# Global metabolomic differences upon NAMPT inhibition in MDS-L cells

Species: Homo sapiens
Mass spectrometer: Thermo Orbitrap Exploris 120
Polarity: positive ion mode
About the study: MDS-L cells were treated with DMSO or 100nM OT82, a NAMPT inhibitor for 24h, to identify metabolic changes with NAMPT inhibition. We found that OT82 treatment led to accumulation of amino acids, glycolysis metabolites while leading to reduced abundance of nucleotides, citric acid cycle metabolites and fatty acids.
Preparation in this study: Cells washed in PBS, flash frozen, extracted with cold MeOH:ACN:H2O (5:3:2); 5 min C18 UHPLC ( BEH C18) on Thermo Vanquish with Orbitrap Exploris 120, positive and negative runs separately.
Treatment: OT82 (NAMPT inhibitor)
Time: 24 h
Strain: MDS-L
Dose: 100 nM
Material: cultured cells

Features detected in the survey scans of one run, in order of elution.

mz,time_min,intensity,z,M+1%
78.500,4.69,3.9e4,-,-
91.543,4.69,3.1e4,-,-
100.033,4.70,3.1e4,-,-
90.028,4.71,2.9e4,-,-
74.531,4.71,2.9e4,-,-
136.076,4.71,2.7e4,-,-
87.505,4.71,3.5e4,-,-
101.012,4.72,9.0e4,-,-
112.520,4.72,6.5e4,-,-
172.152,4.72,3.0e4,-,-
306.892,4.72,2.7e4,-,-
237.221,4.72,2.7e4,-,-
77.500,4.73,3.4e4,-,-
321.987,4.73,2.7e4,-,-
187.096,4.73,2.9e4,-,-
119.029,4.74,6.5e4,-,-
191.001,4.74,3.1e4,-,-
146.982,4.75,2.6e4,-,-
113.030,4.76,4.7e4,-,-
101.012,4.76,8.4e4,-,-
111.044,4.77,3.7e4,-,-
94.546,4.77,3.1e4,-,-
184.097,4.78,2.9e4,-,-
91.542,4.78,2.8e4,-,-
466.817,4.78,2.6e4,-,-
114.022,4.79,3.1e4,-,-
87.506,4.82,4.0e4,-,-
156.102,4.82,3.1e4,-,-
351.437,4.82,2.6e4,-,-
101.012,4.82,9.2e4,-,-
127.972,4.83,2.7e4,-,-
172.996,4.83,2.7e4,-,-
101.060,4.84,5.7e4,-,-
153.959,4.84,2.5e4,-,-
83.038,4.85,7.7e4,-,-
74.032,4.85,2.7e4,-,-
183.102,4.85,2.6e4,-,-
69.994,4.85,2.6e4,-,-
161.096,4.86,2.6e4,-,-
87.506,4.86,2.9e4,-,-
306.892,4.86,2.7e4,-,-
119.029,4.87,5.5e4,-,-
223.938,4.87,3.3e4,-,-
162.949,4.87,2.7e4,-,-
264.381,4.87,2.7e4,-,-
77.500,4.87,2.6e4,-,-
239.952,4.87,3.0e4,-,-
123.044,4.87,2.9e4,-,-
142.050,4.87,2.6e4,-,-
261.891,4.87,2.5e4,-,-
101.012,4.88,8.1e4,-,-
125.536,4.88,3.7e4,-,-
113.029,4.91,2.8e4,-,-
98.016,4.92,4.4e4,-,-
144.938,4.92,3.6e4,-,-
177.477,4.92,2.7e4,-,-
114.017,4.92,2.8e4,-,-
97.534,4.93,3.0e4,-,-
91.025,4.95,2.7e4,-,-
119.029,4.95,3.3e4,-,-
89.002,4.96,2.8e4,-,-
256.263,4.96,2.8e4,-,-
223.938,4.97,3.3e4,-,-
